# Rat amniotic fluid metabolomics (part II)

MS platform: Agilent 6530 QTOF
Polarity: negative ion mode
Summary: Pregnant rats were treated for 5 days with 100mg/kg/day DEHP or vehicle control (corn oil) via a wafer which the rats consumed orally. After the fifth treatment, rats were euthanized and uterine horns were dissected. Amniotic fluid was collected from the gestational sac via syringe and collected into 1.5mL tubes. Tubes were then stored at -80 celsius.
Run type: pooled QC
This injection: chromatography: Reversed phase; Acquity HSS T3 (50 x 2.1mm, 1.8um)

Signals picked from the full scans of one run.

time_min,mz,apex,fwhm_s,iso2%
20.20,430.120,3.3e3,6,-
20.20,391.285,2.7e3,4,-
20.20,532.076,1.6e3,5,-
20.20,468.113,1.5e3,6,-
20.21,379.211,9.3e3,4,-
20.21,441.178,5.7e3,5,9
20.21,283.254,1.6e3,4,-
20.22,283.191,6.3e3,5,-
20.22,440.147,2.5e3,4,-
20.23,361.237,2.8e3,11,-
20.24,367.205,1.8e3,5,-
20.24,195.139,5.7e3,5,-
20.24,295.190,2.5e3,6,-
20.25,281.138,3.5e3,5,-
20.25,397.221,2.4e3,5,-
20.25,447.261,1.8e3,4,-
20.26,350.210,4.7e3,10,-
20.28,233.862,1.8e3,61,-
20.28,279.867,1.6e3,9,-
20.30,232.916,1.6e3,10,-
20.33,604.324,4.0e3,5,-
20.33,503.322,3.2e3,5,-
20.33,265.852,1.7e3,17,-
20.34,627.375,1.0e4,10,12
20.34,579.266,2.4e3,6,12
20.34,136.892,1.7e3,18,-
20.35,919.603,5.1e3,4,25
20.36,548.231,8.4e3,5,17
20.36,506.265,7.7e3,5,-
20.36,578.264,7.2e3,5,-
20.36,484.284,7.2e3,5,40
20.36,584.281,4.5e3,5,-
20.36,646.253,3.2e3,5,-
20.36,508.260,3.1e3,5,-
20.36,568.237,2.2e3,6,-
20.36,574.250,1.9e3,6,-
20.36,714.241,1.6e3,6,-
20.39,335.222,5.1e3,5,-
20.41,528.179,4.7e3,5,-
20.41,608.345,3.5e3,6,14
